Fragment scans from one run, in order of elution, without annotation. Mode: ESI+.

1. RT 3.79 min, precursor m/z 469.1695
{"mzs": [73.954,100.123,114.985,155.070,162.039,183.065,187.226,232.070,302.215,334.369,351.141,422.389,438.149,469.168], "intensities": [2.75,2.57,3.18,3.79,3.38,12.28,3.68,5.72,3.57,8.76,13.72,3.35,4.15,100.00]}

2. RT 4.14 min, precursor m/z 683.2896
{"mzs": [117.879,221.079,383.132,385.147,397.152,565.226,579.370,583.235,683.293], "intensities": [2.18,5.52,5.40,17.36,2.55,100.00,2.75,7.89,19.17]}

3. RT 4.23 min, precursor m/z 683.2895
{"mzs": [221.079,383.131,385.147,417.882,477.512,565.226,583.236,683.292], "intensities": [4.46,4.53,12.45,2.07,2.00,100.00,7.39,24.35]}

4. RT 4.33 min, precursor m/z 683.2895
{"mzs": [383.130,385.147,487.896,565.226,583.237,599.391,683.289], "intensities": [5.03,14.04,2.75,100.00,6.74,2.77,21.36]}

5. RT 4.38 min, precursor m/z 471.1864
{"mzs": [69.034,81.034,85.029,93.070,97.029,99.044,107.085,109.102,111.044,121.101,129.055,147.080,149.096,165.090,253.773,304.800,388.134], "intensities": [9.12,5.09,7.66,16.44,5.49,7.61,12.36,5.29,15.15,100.00,7.87,6.95,45.04,7.16,3.95,4.44,7.91]}

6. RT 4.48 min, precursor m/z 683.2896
{"mzs": [321.309,335.111,365.122,403.172,521.199,565.226,583.236,683.288], "intensities": [2.01,2.08,3.05,12.73,25.71,100.00,5.94,20.09]}

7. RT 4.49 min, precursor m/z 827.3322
{"mzs": [201.247,365.336,406.695,527.171,529.187,683.417,696.466,709.267,709.382,747.406,747.525,827.334], "intensities": [4.74,4.57,4.98,6.77,29.64,5.51,5.09,100.00,8.01,7.63,6.70,17.66]}

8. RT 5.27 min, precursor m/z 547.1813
{"mzs": [85.029,97.029,167.071,191.071,217.086,267.101,279.102,291.101,294.089,305.082,307.096,309.111,319.097,321.113,323.092,325.108,326.115,329.139,337.107,338.115,339.124,341.139,351.123,357.133,367.116,369.134,385.128,547.177], "intensities": [7.98,9.92,33.28,12.34,10.33,9.08,8.07,10.17,35.57,9.80,14.81,16.77,19.19,8.03,12.76,17.40,14.61,10.29,58.35,11.94,16.64,100.00,26.71,17.93,15.60,87.35,13.71,88.87]}

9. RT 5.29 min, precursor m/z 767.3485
{"mzs": [321.132,367.135,369.153,531.219,649.284,667.295], "intensities": [14.56,5.02,7.75,2.71,100.00,8.64]}

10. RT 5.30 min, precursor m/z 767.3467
{"mzs": [201.037,321.131,367.136,369.152,467.189,469.205,531.220,649.284,667.294], "intensities": [2.44,6.22,2.43,2.67,10.33,21.92,2.00,100.00,5.97]}

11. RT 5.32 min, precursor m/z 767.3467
{"mzs": [467.190,469.205,649.284,667.294,767.348], "intensities": [16.65,35.84,100.00,5.96,19.38]}

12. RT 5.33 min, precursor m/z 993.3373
{"mzs": [72.000,82.925,120.930,127.131,175.037,210.209,297.704,433.532,746.290,746.411,783.244,783.539,797.260,798.273,993.335], "intensities": [5.20,7.75,7.43,5.91,22.39,6.29,7.20,6.57,7.94,9.70,7.58,6.81,10.64,70.95,100.00]}

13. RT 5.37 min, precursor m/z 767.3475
{"mzs": [58.930,64.024,116.920,165.880,231.097,334.390,426.938,469.204,508.568,649.283,746.388,767.345], "intensities": [5.54,6.45,6.34,7.17,8.31,9.57,7.95,34.72,7.14,100.00,10.50,26.37]}

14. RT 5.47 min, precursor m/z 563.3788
{"mzs": [121.102,131.107,136.028,149.097,167.070,170.923,177.089,193.120,207.099,223.130,253.141,283.152,299.182,301.071,329.194,334.404,335.091,365.104,367.119,387.179,445.905], "intensities": [3.96,4.81,4.13,3.73,5.54,3.37,94.68,13.39,100.00,60.69,71.04,19.52,5.12,6.03,13.33,4.91,25.78,6.40,12.03,6.60,4.39]}

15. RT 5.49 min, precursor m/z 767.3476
{"mzs": [307.151,467.189,469.205,531.221,649.284,667.295,767.347], "intensities": [2.65,8.06,24.30,5.47,100.00,6.57,16.02]}

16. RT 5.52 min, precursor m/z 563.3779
{"mzs": [65.944,85.877,176.998,177.089,193.120,207.099,223.130,253.141,277.994,283.152,299.181,329.193,335.091,348.842,367.118,369.225,387.177], "intensities": [2.98,2.95,4.17,93.55,16.69,100.00,53.17,68.65,3.42,22.46,5.57,15.48,10.32,4.36,8.04,7.57,6.54]}

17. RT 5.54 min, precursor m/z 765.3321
{"mzs": [321.131,351.105,365.120,367.136,465.173,467.189,485.216,529.204,647.268,665.276,765.340], "intensities": [5.85,2.70,3.44,2.48,14.15,24.22,2.15,3.15,100.00,5.36,18.91]}

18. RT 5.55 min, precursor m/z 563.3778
{"mzs": [59.050,131.107,156.115,168.811,177.089,193.120,207.099,208.012,223.131,253.141,253.167,283.151,299.184,313.130,329.194,334.416,335.092,367.118,369.223], "intensities": [3.39,5.54,3.39,3.39,93.26,10.35,100.00,3.27,53.52,82.23,4.44,22.51,6.20,3.44,13.21,6.92,27.20,10.15,6.60]}

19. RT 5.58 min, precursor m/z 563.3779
{"mzs": [53.944,59.050,82.917,122.026,135.081,153.138,163.076,177.089,193.120,207.099,214.113,223.130,235.129,253.141,271.278,283.151,288.176,299.185,329.195,334.364,334.400,369.225], "intensities": [2.54,2.63,3.18,2.51,3.06,2.60,10.41,94.73,15.08,100.00,2.97,49.02,2.78,62.99,3.82,19.98,3.28,3.42,13.34,6.13,6.54,5.10]}

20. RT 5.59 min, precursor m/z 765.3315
{"mzs": [145.065,147.080,385.163,465.175,485.215,647.268,665.277,765.331], "intensities": [2.80,2.54,3.09,2.25,11.85,100.00,5.69,22.68]}

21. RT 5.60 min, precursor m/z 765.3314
{"mzs": [145.064,147.081,465.171,469.223,485.215,647.268,665.279,765.332], "intensities": [2.32,3.15,2.14,2.97,12.14,100.00,6.09,23.30]}

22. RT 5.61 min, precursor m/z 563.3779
{"mzs": [121.101,135.080,137.060,163.076,163.087,167.071,177.089,193.120,207.099,223.131,225.113,253.141,263.128,283.151,299.183,329.193,343.906,345.170,347.209,369.224,387.179,449.051], "intensities": [2.11,3.73,2.40,13.61,2.40,3.16,70.80,8.58,100.00,56.74,2.67,77.44,2.67,30.40,8.00,27.25,2.51,6.12,3.16,8.76,2.85,2.87]}

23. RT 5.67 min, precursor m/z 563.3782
{"mzs": [59.050,59.905,101.130,121.103,131.107,137.061,154.103,177.089,193.120,207.099,214.161,223.130,236.076,239.056,253.141,275.009,283.151,299.184,306.195,329.193,369.226,525.261], "intensities": [4.12,2.16,2.65,3.02,4.22,2.96,2.73,100.00,8.55,97.85,2.46,59.33,2.48,2.75,64.55,2.52,24.34,5.69,3.48,17.63,7.45,3.35]}

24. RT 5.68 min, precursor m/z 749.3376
{"mzs": [145.065,147.081,469.221,485.216,631.273,649.288,746.252,749.337], "intensities": [2.62,2.89,4.06,14.43,100.00,6.43,2.10,25.88]}

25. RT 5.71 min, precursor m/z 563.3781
{"mzs": [59.050,101.909,137.060,163.075,177.089,193.120,207.099,223.130,249.897,250.303,251.127,253.141,283.152,299.182,307.096,321.112,329.191,369.224,380.055,415.365], "intensities": [2.37,2.40,4.11,5.52,100.00,11.35,94.58,53.37,3.01,3.21,3.29,72.71,21.56,2.96,4.37,3.56,17.44,5.86,3.12,2.80]}

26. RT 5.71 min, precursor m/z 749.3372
{"mzs": [228.235,285.094,287.111,385.162,485.212,503.221,631.273,649.284,730.736,749.337], "intensities": [2.32,4.56,5.47,6.30,10.14,2.35,100.00,5.70,2.45,34.77]}

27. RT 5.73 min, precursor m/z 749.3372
{"mzs": [287.110,469.219,485.215,631.273,649.284,749.336], "intensities": [3.14,3.16,14.87,100.00,5.26,31.18]}

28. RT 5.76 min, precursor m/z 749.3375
{"mzs": [112.932,114.142,186.154,285.093,287.110,631.272,749.332], "intensities": [5.09,6.05,6.17,9.60,11.51,100.00,36.08]}

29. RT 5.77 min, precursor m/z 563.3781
{"mzs": [59.050,131.107,177.089,193.120,207.099,213.977,223.130,245.061,251.124,253.141,283.151,329.192,343.285,369.223], "intensities": [3.02,3.48,97.22,13.50,100.00,2.69,55.71,2.74,4.98,79.00,21.94,16.08,3.12,4.71]}

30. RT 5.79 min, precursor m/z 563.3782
{"mzs": [131.107,177.089,193.121,207.099,218.778,223.131,253.141,283.152,299.184,329.196,369.227,455.734], "intensities": [3.85,100.00,8.70,93.26,2.57,48.56,64.40,23.41,6.20,12.92,4.85,3.12]}

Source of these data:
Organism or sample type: Penstemon hirsutus
Instrument: Orbitrap Fusion
Study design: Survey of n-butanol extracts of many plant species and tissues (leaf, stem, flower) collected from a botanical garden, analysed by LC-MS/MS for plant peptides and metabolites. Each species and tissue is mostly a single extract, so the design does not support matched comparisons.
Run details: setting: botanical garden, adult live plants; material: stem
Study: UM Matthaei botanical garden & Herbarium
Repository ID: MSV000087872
